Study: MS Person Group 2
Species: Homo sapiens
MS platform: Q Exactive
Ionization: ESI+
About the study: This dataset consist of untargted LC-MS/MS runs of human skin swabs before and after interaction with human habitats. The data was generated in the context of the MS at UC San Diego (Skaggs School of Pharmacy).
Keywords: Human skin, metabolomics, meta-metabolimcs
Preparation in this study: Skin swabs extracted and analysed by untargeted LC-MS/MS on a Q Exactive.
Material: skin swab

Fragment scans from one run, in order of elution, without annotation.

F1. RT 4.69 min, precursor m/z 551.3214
81.0706 <32> / 93.0704 <27> / 95.0497 <22> / 95.0860 <37> / 97.0652 <25> /
97.1016 <22> / 99.0446 <32> / 107.0859 <44> / 109.0651 <28> / 109.1015 <25> /
111.0809 <23> / 121.1013 <24> / 123.0807 <37> / 125.0963 <48> / 133.1012 <25> /
149.0961 <29> / 153.0907 <23> / 165.0904 <23> / 189.1143 <23> / 193.1203 <29> /
227.1309 <27> / 551.3147 <100>

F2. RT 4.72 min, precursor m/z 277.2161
81.0705 <82> / 91.0547 <53> / 93.0703 <89> / 95.0860 <100> / 99.0808 <41> /
105.0702 <74> / 107.0858 <85> / 109.0651 <49> / 109.1015 <56> / 117.0700 <40> /
119.0856 <50> / 121.1013 <79> / 133.1012 <55> / 135.1169 <67> / 145.1010 <35> /
147.1169 <37> / 149.0233 <41> / 149.1326 <46> / 151.1119 <39> / 163.1116 <43> /
233.1329 <51> / 277.2201 <92>

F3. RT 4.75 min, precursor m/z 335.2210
81.0705 <14> / 85.0654 <9> / 93.0704 <11> / 95.0860 <15> / 99.0445 <9> /
107.0859 <14> / 109.1014 <9> / 119.0858 <8> / 121.1013 <9> / 123.0806 <9> /
123.1170 <13> / 124.1123 <29> / 125.0963 <14> / 133.1011 <9> / 136.0524 <100> /
151.1119 <8> / 173.1324 <8> / 189.1120 <8> / 242.1390 <8> / 248.2004 <11> /
317.2102 <8> / 335.2189 <68>

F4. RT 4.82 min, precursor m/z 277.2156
79.0548 <41> / 81.0705 <90> / 91.0547 <51> / 93.0704 <83> / 95.0860 <100> /
99.0809 <41> / 105.0703 <63> / 107.0859 <84> / 109.0651 <49> / 109.1014 <65> /
117.0701 <35> / 119.0857 <54> / 121.1014 <77> / 133.1012 <58> / 135.1169 <63> /
145.1012 <39> / 147.1169 <47> / 149.0233 <34> / 149.1326 <44> / 151.1118 <44> /
163.1117 <45> / 233.1327 <36>

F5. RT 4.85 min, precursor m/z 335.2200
81.0705 <9> / 85.0654 <7> / 93.0704 <11> / 95.0860 <11> / 99.0446 <6> /
99.0807 <6> / 105.0702 <5> / 107.0860 <12> / 109.0651 <7> / 109.1013 <8> /
111.0809 <5> / 119.0856 <7> / 121.1015 <8> / 123.0806 <7> / 125.0962 <9> /
133.1011 <8> / 135.0805 <6> / 137.0962 <5> / 149.0979 <5> / 151.1118 <7> /
179.1066 <5> / 335.2190 <100>

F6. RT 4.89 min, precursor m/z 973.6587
268.2633 <100> / 269.2665 <19> / 371.3265 <11> / 372.3297 <3>

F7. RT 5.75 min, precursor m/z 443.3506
81.0705 <100> / 83.0862 <46> / 85.1017 <44> / 93.0704 <41> / 95.0861 <85> /
97.0652 <37> / 97.1017 <48> / 105.0703 <34> / 107.0859 <56> / 109.1015 <80> /
119.0857 <33> / 121.1015 <49> / 123.1170 <44> / 133.1013 <52> / 135.1170 <41> /
145.1012 <38> / 147.1171 <43> / 149.1329 <34> / 239.1798 <55> / 285.1855 <37> /
407.3313 <36> / 425.3414 <53>

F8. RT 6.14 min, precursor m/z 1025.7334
89.0607 <1> / 115.0762 <1> / 115.1125 <1> / 117.0925 <2> / 133.0870 <1> /
151.1134 <1> / 173.1560 <2> / 174.1591 <1> / 1025.7317 <100>

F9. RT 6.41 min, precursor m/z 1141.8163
115.1131 <2> / 116.1162 <2> / 117.0921 <2> / 147.0484 <2> / 173.1550 <3> /
412.7932 <2> / 485.7931 <2> / 1139.3054 <2> / 1141.8148 <100>

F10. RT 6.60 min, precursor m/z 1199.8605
332.8225 <4> / 551.8972 <3> / 566.2377 <4> / 1199.8575 <100>

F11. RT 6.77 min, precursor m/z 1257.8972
107.8879 <2> / 115.1133 <4> / 174.1591 <3> / 210.9740 <3> / 263.7447 <3> /
1257.9022 <100>

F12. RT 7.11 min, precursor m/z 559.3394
85.0772 <5> / 95.0499 <4> / 117.0921 <5> / 127.0227 <7> / 128.9243 <5> /
149.0975 <5> / 151.1130 <2> / 183.0860 <5> / 204.9544 <10> / 222.9646 <90> /
223.9706 <6> / 224.9628 <3> / 245.0426 <2> / 261.0204 <5> / 278.9990 <5> /
279.0271 <100> / 280.0308 <15> / 281.0292 <7> / 335.0901 <14>

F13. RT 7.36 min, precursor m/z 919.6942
81.0712 <9> / 83.0867 <6> / 87.0455 <3> / 89.0608 <2> / 90.0561 <2> /
90.9780 <3> / 95.0868 <8> / 97.1023 <4> / 109.1023 <3> / 115.0764 <3> /
117.0921 <6> / 123.1178 <2> / 203.2585 <2> / 406.7841 <2> / 575.5123 <6> /
597.4954 <11> / 661.8154 <2> / 851.7089 <100> / 852.7134 <65> / 853.7147 <12>

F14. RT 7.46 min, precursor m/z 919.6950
79.0553 <2> / 81.0711 <8> / 83.0869 <8> / 90.9776 <3> / 93.0710 <4> /
95.0868 <8> / 97.0661 <3> / 97.1023 <3> / 107.0863 <3> / 109.1024 <4> /
115.0764 <3> / 117.0922 <3> / 121.1026 <3> / 135.1181 <3> / 549.4934 <2> /
575.5150 <8> / 576.5137 <4> / 595.4712 <2> / 597.4949 <8> / 851.7089 <100> /
852.7120 <73> / 853.7114 <12>

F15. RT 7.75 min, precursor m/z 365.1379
80.9489 <3> / 90.9772 <45> / 92.9814 <11> / 126.0539 <9> / 138.0563 <3> /
142.9398 <3> / 158.9641 <15> / 160.9683 <11> / 184.8889 <22> / 185.0447 <9> /
203.0554 <12> / 228.9582 <3> / 240.2359 <7> / 262.2183 <8> / 268.0613 <31> /
307.2721 <14> / 309.0881 <28> / 322.3101 <2> / 333.2834 <2> / 365.1422 <100>

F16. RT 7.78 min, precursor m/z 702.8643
80.9486 <14> / 81.0346 <4> / 81.0708 <2> / 89.0609 <10> / 90.9772 <49> /
133.0867 <4> / 143.8518 <2> / 158.9641 <52> / 184.0758 <10> / 216.9248 <7> /
226.9305 <5> / 226.9515 <100> / 294.9443 <9> / 296.8706 <11> / 306.8960 <4> /
362.8888 <3> / 362.9257 <17> / 372.2001 <2> / 430.9151 <2> / 627.4216 <2> /
680.9540 <3> / 685.4299 <3>

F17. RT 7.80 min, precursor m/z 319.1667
80.9490 <1> / 89.0611 <1> / 90.9779 <4> / 113.9652 <1> / 163.9663 <1> /
184.8890 <16> / 198.8406 <1> / 199.8929 <1> / 213.1153 <3> / 216.8519 <3> /
234.8607 <6> / 244.8624 <1> / 254.8471 <1> / 256.8436 <8> / 272.8547 <7> /
273.8596 <1> / 274.8268 <2> / 274.8547 <33> / 278.1433 <1> / 292.9178 <1> /
297.8740 <1> / 319.1664 <100>

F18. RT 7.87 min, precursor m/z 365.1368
84.9610 <12> / 90.9770 <29> / 206.9320 <17> / 224.9414 <16> / 248.9018 <10> /
250.8271 <10> / 288.8288 <4> / 289.8364 <12> / 290.8434 <12> / 294.8156 <9> /
300.8265 <9> / 304.8226 <11> / 306.8352 <4> / 308.8119 <12> / 318.7974 <6> /
318.9298 <10> / 319.1568 <4> / 320.7973 <6> / 336.8101 <10> / 338.8025 <39> /
356.8192 <6> / 365.1353 <100>

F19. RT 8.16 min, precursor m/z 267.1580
84.9609 <5> / 95.0866 <7> / 99.0454 <16> / 109.0662 <5> / 121.1022 <12> /
125.0969 <5> / 149.0973 <5> / 185.1338 <5> / 189.1302 <5> / 191.1079 <5> /
192.9138 <6> / 207.1404 <5> / 209.1196 <13> / 216.8910 <59> / 217.8918 <5> /
220.9089 <13> / 231.1397 <5> / 234.9016 <27> / 244.8862 <100> / 245.8897 <19> /
249.1522 <15> / 267.1561 <74>

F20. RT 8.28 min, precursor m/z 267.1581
81.0709 <5> / 85.0657 <4> / 95.0501 <5> / 95.0864 <4> / 99.0453 <13> /
107.0866 <6> / 109.0662 <4> / 121.1019 <4> / 149.0974 <5> / 163.1148 <4> /
191.1088 <6> / 209.1203 <17> / 216.8910 <49> / 220.9072 <9> / 231.1407 <4> /
234.9012 <33> / 235.9038 <4> / 243.8920 <6> / 244.8856 <100> / 245.8882 <7> /
249.1507 <13> / 267.1566 <86>

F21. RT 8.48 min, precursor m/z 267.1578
84.9609 <6> / 89.0610 <6> / 95.0503 <6> / 95.0870 <8> / 99.0450 <13> /
109.0658 <5> / 109.1024 <8> / 121.1025 <5> / 135.0809 <6> / 167.1084 <5> /
188.8967 <6> / 209.1195 <15> / 216.8941 <50> / 217.8937 <4> / 220.9089 <5> /
231.1404 <5> / 234.9013 <37> / 243.8917 <7> / 244.8858 <97> / 245.8887 <7> /
249.1512 <15> / 267.1564 <100>

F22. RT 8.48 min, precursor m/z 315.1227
102.0927 <3> / 105.0351 <17> / 149.0618 <100> / 150.0653 <10>

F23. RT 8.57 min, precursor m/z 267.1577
83.0866 <5> / 93.0710 <6> / 99.0454 <16> / 107.0867 <6> / 109.1023 <4> /
113.9645 <5> / 125.0611 <5> / 125.0974 <5> / 135.0822 <5> / 153.0921 <4> /
189.1275 <4> / 197.0147 <5> / 209.1197 <16> / 215.8973 <5> / 216.8910 <44> /
220.9099 <5> / 231.1414 <6> / 234.9011 <28> / 244.8855 <95> / 245.8885 <8> /
249.1519 <16> / 267.1564 <100>

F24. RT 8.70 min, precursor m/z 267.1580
95.0868 <15> / 99.0454 <8> / 109.1022 <6> / 111.0816 <5> / 119.0865 <5> /
121.1024 <7> / 123.0818 <9> / 135.0817 <7> / 167.1082 <6> / 189.1290 <6> /
191.1088 <7> / 209.1208 <18> / 216.8911 <46> / 217.8943 <7> / 220.9083 <7> /
234.9022 <31> / 243.8931 <6> / 244.8855 <93> / 245.8892 <9> / 249.1510 <16> /
251.1289 <6> / 267.1609 <100>
